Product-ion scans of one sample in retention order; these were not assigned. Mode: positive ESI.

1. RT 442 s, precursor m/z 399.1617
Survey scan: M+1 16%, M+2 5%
```text
1. 250.1017, int 100
2. 136.0665, int 69
3. 97.0308, int 43
4. 102.0572, int 39
5. 298.1075, int 11
6. 145.0375, int 6
7. 123.0604, int 5
8. 56.0511, int 5
```

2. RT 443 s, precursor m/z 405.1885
```text
1. 250.1061, int 100
2. 136.0649, int 53
3. 102.0600, int 49
4. 97.0308, int 45
5. 130.0542, int 38
6. 147.0807, int 30
7. 175.1218, int 23
8. 259.0957, int 23
9. 290.1610, int 23
10. 298.1099, int 23
11. 84.0466, int 15
12. 231.0688, int 15
13. 264.1032, int 15
14. 388.1660, int 15
15. 56.0511, int 8
16. 70.0687, int 8
17. 75.9994, int 8
18. 100.0525, int 8
```

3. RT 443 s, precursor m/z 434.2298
```text
1. 254.1519, int 100
2. 156.0771, int 50
3. 236.1488, int 50
4. 60.0738, int 25
5. 70.0676, int 25
6. 92.9398, int 25
7. 106.1392, int 25
8. 110.0785, int 25
9. 126.0514, int 25
10. 129.1103, int 25
11. 130.0558, int 25
12. 147.0841, int 25
13. 148.0572, int 25
14. 155.0901, int 25
15. 222.0641, int 25
16. 231.2291, int 25
17. 236.9269, int 25
18. 238.7258, int 25
```

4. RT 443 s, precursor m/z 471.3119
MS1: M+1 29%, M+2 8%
```text
1. 72.0829, int 100
2. 225.0943, int 17
3. 273.1180, int 9
4. 291.1362, int 9
5. 372.2484, int 9
6. 84.0852, int 7
7. 147.0807, int 7
8. 208.0677, int 7
9. 237.0935, int 7
10. 325.2416, int 7
11. 44.9437, int 4
12. 85.0818, int 4
13. 197.1307, int 4
14. 209.0683, int 4
15. 220.0686, int 4
16. 227.0827, int 4
17. 238.0921, int 4
18. 343.2433, int 4
```

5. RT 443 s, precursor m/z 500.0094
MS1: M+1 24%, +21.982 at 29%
```text
1. 72.0829, int 100
2. 402.0407, int 100
3. 115.0991, int 67
4. 129.1039, int 67
5. 155.0849, int 67
6. 213.1316, int 67
7. 287.9914, int 67
8. 471.3085, int 67
9. 70.0605, int 33
10. 127.0902, int 33
11. 153.0614, int 33
12. 170.8870, int 33
13. 171.1222, int 33
14. 176.9958, int 33
15. 180.0585, int 33
16. 184.0729, int 33
17. 190.0563, int 33
18. 238.0748, int 33
```

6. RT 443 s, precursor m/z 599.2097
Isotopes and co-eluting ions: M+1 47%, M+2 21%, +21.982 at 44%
```text
1. 323.0883, int 100
2. 581.1843, int 100
3. 295.1086, int 75
4. 452.1516, int 75
5. 214.0785, int 50
6. 259.0980, int 50
7. 340.1312, int 50
8. 470.1559, int 50
9. 599.2039, int 50
10. 72.0841, int 25
11. 73.9103, int 25
12. 86.0998, int 25
13. 92.0855, int 25
14. 179.0322, int 25
15. 213.0906, int 25
16. 241.0963, int 25
17. 252.9837, int 25
18. 260.7497, int 25
```

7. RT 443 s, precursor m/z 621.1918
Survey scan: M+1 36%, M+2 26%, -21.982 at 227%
```text
1. 621.1920, int 100
2. 466.0117, int 75
3. 559.0883, int 75
4. 295.1038, int 50
5. 604.2717, int 50
6. 107.1042, int 25
7. 198.9403, int 25
8. 229.0353, int 25
9. 278.3406, int 25
10. 320.0339, int 25
11. 342.0987, int 25
12. 359.4349, int 25
13. 432.7722, int 25
14. 439.9264, int 25
15. 441.1889, int 25
16. 446.1264, int 25
17. 465.7841, int 25
18. 490.2154, int 25
```

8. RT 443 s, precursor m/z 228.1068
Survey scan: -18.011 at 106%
```text
1. 70.0687, int 100
2. 59.0607, int 50
3. 43.0183, int 25
4. 67.0976, int 25
5. 72.0828, int 25
6. 84.0813, int 25
7. 89.8977, int 25
8. 94.0704, int 25
9. 96.0628, int 25
10. 101.0262, int 25
11. 110.0652, int 25
12. 113.0039, int 25
13. 125.9836, int 25
14. 137.0403, int 25
15. 152.8371, int 25
16. 166.0749, int 25
17. 146.8507, int 21
18. 147.9273, int 21
```

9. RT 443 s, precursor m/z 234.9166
```text
1. 123.0588, int 100
2. 124.0633, int 99
3. 56.0490, int 40
4. 84.0466, int 40
5. 174.0874, int 26
6. 200.0955, int 26
7. 57.0551, int 13
8. 60.0498, int 13
9. 70.0687, int 13
10. 72.0793, int 13
11. 80.0522, int 13
12. 81.0549, int 13
13. 83.0408, int 13
14. 85.0260, int 13
15. 86.1024, int 13
16. 102.0571, int 13
17. 104.0501, int 13
18. 106.0321, int 13
```

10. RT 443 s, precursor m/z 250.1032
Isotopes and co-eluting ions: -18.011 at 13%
```text
1. 72.0828, int 100
2. 97.0294, int 75
3. 136.0632, int 75
4. 76.0251, int 50
5. 87.0347, int 50
6. 99.0568, int 50
7. 112.0245, int 50
8. 116.0782, int 50
9. 132.0717, int 50
10. 140.0293, int 50
11. 147.0568, int 50
12. 157.0917, int 50
13. 186.0305, int 50
14. 56.0532, int 25
15. 57.0360, int 25
16. 59.0520, int 25
17. 71.0296, int 25
18. 73.0862, int 25
```

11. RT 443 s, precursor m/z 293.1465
```text
1. 70.0652, int 100
2. 72.0745, int 25
3. 116.0736, int 25
4. 71.0722, int 17
5. 115.0900, int 17
6. 117.0781, int 17
7. 118.0839, int 17
8. 160.0862, int 17
9. 178.0744, int 17
10. 48.0063, int 8
11. 62.9392, int 8
12. 84.0453, int 8
13. 86.0646, int 8
14. 88.0445, int 8
15. 89.0403, int 8
16. 90.0510, int 8
17. 91.0728, int 8
18. 99.0582, int 8
```

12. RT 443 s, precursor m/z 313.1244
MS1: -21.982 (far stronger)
```text
1. 110.0652, int 100
2. 149.0284, int 100
3. 179.0979, int 100
4. 250.0838, int 100
5. 295.1206, int 100
6. 70.0687, int 50
7. 84.0453, int 50
8. 90.0363, int 50
9. 104.1075, int 50
10. 120.9709, int 50
11. 127.0854, int 50
12. 151.8085, int 50
13. 160.1022, int 50
14. 164.0256, int 50
15. 172.0868, int 50
16. 180.0773, int 50
17. 228.0770, int 50
18. 241.9152, int 50
```

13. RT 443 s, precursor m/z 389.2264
```text
1. 152.0545, int 100
2. 122.0740, int 52
3. 268.0483, int 20
4. 129.0575, int 10
5. 170.0630, int 10
6. 140.0842, int 7
7. 243.1562, int 7
8. 250.0349, int 7
```

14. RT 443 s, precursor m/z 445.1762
```text
1. 112.0528, int 100
2. 223.0956, int 64
3. 152.0545, int 16
4. 330.1719, int 16
5. 122.0662, int 8
6. 123.0557, int 8
7. 129.0496, int 8
8. 155.0568, int 8
9. 163.0336, int 8
10. 170.0703, int 8
11. 219.0981, int 8
12. 268.0552, int 8
13. 277.1039, int 8
14. 282.1212, int 8
15. 314.1877, int 8
16. 332.3666, int 8
17. 332.7920, int 8
18. 347.0290, int 8
```

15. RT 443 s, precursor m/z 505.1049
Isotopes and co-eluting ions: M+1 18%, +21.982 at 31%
```text
1. 152.0580, int 100
2. 364.0778, int 15
3. 136.0681, int 6
4. 245.0621, int 6
```

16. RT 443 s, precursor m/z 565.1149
```text
1. 436.1143, int 100
2. 152.0597, int 64
3. 361.0779, int 48
4. 490.1375, int 48
5. 204.0912, int 32
6. 243.0532, int 32
7. 258.0786, int 32
8. 260.0851, int 32
9. 277.0665, int 32
10. 286.0532, int 32
11. 333.0869, int 32
12. 364.0778, int 32
13. 424.0659, int 32
14. 169.2192, int 16
15. 174.1337, int 16
16. 177.0388, int 16
17. 184.0004, int 16
18. 186.0880, int 16
```

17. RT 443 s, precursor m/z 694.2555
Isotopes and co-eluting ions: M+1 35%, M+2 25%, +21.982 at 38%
```text
1. 180.0961, int 100
2. 565.1589, int 75
3. 70.0652, int 50
4. 428.0516, int 50
5. 490.1343, int 50
6. 528.0717, int 50
7. 542.0925, int 50
8. 47.0018, int 25
9. 79.0482, int 25
10. 136.0615, int 25
11. 243.0269, int 25
12. 261.9970, int 25
13. 293.1827, int 25
14. 323.7428, int 25
15. 330.0775, int 25
16. 342.9569, int 25
17. 345.0787, int 25
18. 348.1085, int 25
```

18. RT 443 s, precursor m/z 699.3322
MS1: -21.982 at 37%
```text
1. 417.2691, int 100
2. 505.3152, int 100
3. 681.3208, int 100
4. 694.3907, int 100
5. 55.8902, int 50
6. 58.9020, int 50
7. 84.0259, int 50
8. 119.0158, int 50
9. 180.0886, int 50
10. 221.0766, int 50
11. 374.1677, int 50
12. 392.0324, int 50
13. 405.7037, int 50
14. 432.7165, int 50
15. 440.4451, int 50
16. 543.9034, int 50
17. 558.0717, int 50
18. 562.0361, int 50
```

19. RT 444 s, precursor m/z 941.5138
```text
1. 444.2729, int 100
2. 463.7450, int 100
3. 699.4252, int 100
4. 762.3672, int 100
5. 75.0613, int 50
6. 228.1492, int 50
7. 306.1464, int 50
8. 350.1882, int 50
9. 354.1812, int 50
10. 364.0751, int 50
11. 448.1440, int 50
12. 556.3864, int 50
13. 625.8943, int 50
14. 652.1934, int 50
15. 690.0129, int 50
16. 699.2914, int 50
17. 712.3930, int 50
18. 713.8792, int 50
```

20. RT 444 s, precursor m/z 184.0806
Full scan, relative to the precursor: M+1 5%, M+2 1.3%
```text
1. 86.0985, int 100
2. 125.0044, int 95
3. 98.9870, int 64
4. 71.0746, int 33
5. 60.0814, int 14
6. 45.0352, int 13
7. 104.1090, int 8
8. 166.0677, int 7
```

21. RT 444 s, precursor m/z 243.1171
```text
1. 86.0985, int 100
2. 125.0060, int 93
3. 98.9870, int 56
4. 71.0711, int 34
5. 70.0664, int 20
6. 84.0827, int 20
7. 85.0779, int 20
8. 97.0308, int 20
9. 58.0681, int 14
10. 60.0793, int 14
11. 68.0542, int 14
12. 110.0801, int 14
13. 140.0261, int 14
14. 56.0543, int 7
15. 74.0264, int 7
16. 80.9778, int 7
17. 88.0446, int 7
18. 93.0469, int 7
```

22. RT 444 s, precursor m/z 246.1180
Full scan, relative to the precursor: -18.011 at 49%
```text
1. 70.0676, int 100
2. 84.0827, int 68
3. 71.0521, int 32
4. 88.0420, int 21
5. 111.0584, int 21
6. 116.0389, int 21
7. 130.0911, int 21
8. 136.0600, int 21
9. 146.0701, int 21
10. 190.1455, int 21
11. 61.0087, int 11
12. 74.0615, int 11
13. 86.0985, int 11
14. 98.0663, int 11
15. 98.9618, int 11
16. 134.0609, int 11
17. 135.0570, int 11
18. 141.1008, int 11
```

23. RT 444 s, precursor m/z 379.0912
```text
1. 167.0726, int 100
2. 123.0589, int 37
3. 152.0650, int 9
4. 80.0510, int 6
5. 97.0336, int 6
6. 180.1246, int 6
```

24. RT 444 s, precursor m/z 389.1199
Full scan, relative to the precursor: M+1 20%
```text
1. 152.0546, int 100
2. 122.0772, int 50
3. 268.0508, int 22
4. 129.0576, int 11
5. 70.0676, int 7
6. 71.0865, int 7
7. 81.0462, int 7
8. 167.0690, int 7
9. 170.0687, int 7
10. 250.0485, int 7
```

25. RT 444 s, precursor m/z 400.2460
```text
1. 251.1074, int 100
2. 250.1040, int 68
3. 97.0295, int 58
4. 329.2102, int 48
5. 136.0682, int 47
6. 102.0544, int 39
7. 127.0887, int 26
8. 70.0664, int 26
9. 98.0343, int 24
10. 155.0850, int 18
11. 137.0717, int 15
12. 299.1057, int 15
13. 383.2258, int 15
14. 56.0522, int 11
15. 146.0396, int 11
16. 225.1028, int 11
17. 229.1439, int 11
18. 237.1412, int 11
```

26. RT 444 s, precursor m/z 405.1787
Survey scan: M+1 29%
```text
1. 130.0526, int 100
2. 400.2451, int 54
3. 147.0791, int 44
4. 84.0453, int 24
5. 69.9535, int 16
6. 101.0771, int 16
7. 102.0586, int 16
8. 136.0682, int 16
9. 168.0641, int 16
10. 196.0706, int 16
11. 250.1085, int 16
12. 251.1052, int 16
13. 259.0959, int 16
14. 263.9275, int 16
15. 276.1435, int 16
16. 294.1559, int 16
17. 329.1974, int 16
18. 97.0364, int 8
```

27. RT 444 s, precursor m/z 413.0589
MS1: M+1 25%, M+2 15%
```text
1. 97.0308, int 100
2. 123.0589, int 78
3. 76.0252, int 9
4. 115.0615, int 9
5. 130.0526, int 9
6. 136.0666, int 9
7. 234.1103, int 9
8. 69.0304, int 4
9. 72.0829, int 4
10. 84.0453, int 4
11. 86.0998, int 4
12. 102.0927, int 4
13. 125.0013, int 4
14. 128.8294, int 4
15. 137.0618, int 4
16. 142.0372, int 4
17. 143.0372, int 4
18. 166.1891, int 4
```

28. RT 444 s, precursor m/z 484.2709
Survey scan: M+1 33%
```text
1. 484.2689, int 100
2. 272.1436, int 63
3. 152.0650, int 14
4. 130.0526, int 9
5. 184.0787, int 9
6. 227.1252, int 9
7. 231.0518, int 9
8. 355.0840, int 9
9. 424.0170, int 9
10. 467.2353, int 9
11. 42.0267, int 5
12. 70.0641, int 5
13. 120.0654, int 5
14. 123.0574, int 5
15. 129.1055, int 5
16. 134.0267, int 5
17. 157.0865, int 5
18. 177.0296, int 5
```

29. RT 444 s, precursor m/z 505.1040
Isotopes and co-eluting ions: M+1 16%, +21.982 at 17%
```text
1. 152.0598, int 100
2. 364.0754, int 72
3. 282.0600, int 9
4. 350.0886, int 9
5. 484.2781, int 9
6. 487.2920, int 9
7. 42.9962, int 5
8. 119.1002, int 5
9. 124.0415, int 5
10. 125.8890, int 5
11. 136.0699, int 5
12. 154.0506, int 5
13. 161.0230, int 5
14. 170.0595, int 5
15. 184.0749, int 5
16. 198.0810, int 5
17. 206.0475, int 5
18. 225.1070, int 5
```

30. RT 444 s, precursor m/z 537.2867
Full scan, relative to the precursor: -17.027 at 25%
```text
1. 416.0474, int 100
2. 148.0693, int 75
3. 281.0625, int 75
4. 282.0647, int 75
5. 70.0641, int 50
6. 147.0706, int 50
7. 152.0685, int 50
8. 179.0529, int 50
9. 504.1475, int 50
10. 505.2525, int 50
11. 145.1273, int 25
12. 161.0997, int 25
13. 168.1115, int 25
14. 171.0837, int 25
15. 181.1010, int 25
16. 183.1551, int 25
17. 209.0582, int 25
18. 220.8408, int 25
```

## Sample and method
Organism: Homo sapiens
Instrument: ABI Sciex 6600 TripleTOF
Preparation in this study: Cells extracted with acetonitrile:methanol:water 2:2:1 with labeled internal standards, homogenized, sonicated, dried, reconstituted in 50% acetonitrile; HILIC (BEH Amide) UPLC with TripleTOF 6600 IDA, positive mode.
Genotype: YEATS4 knockdown
Material: breast cancer cells
Strain: MCF-7
This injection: chromatography: Reversed phase; ACQUITY UPLC BEH Amide (100 x 2.1mm,1.7um); sample source: MCF-7 cell
Data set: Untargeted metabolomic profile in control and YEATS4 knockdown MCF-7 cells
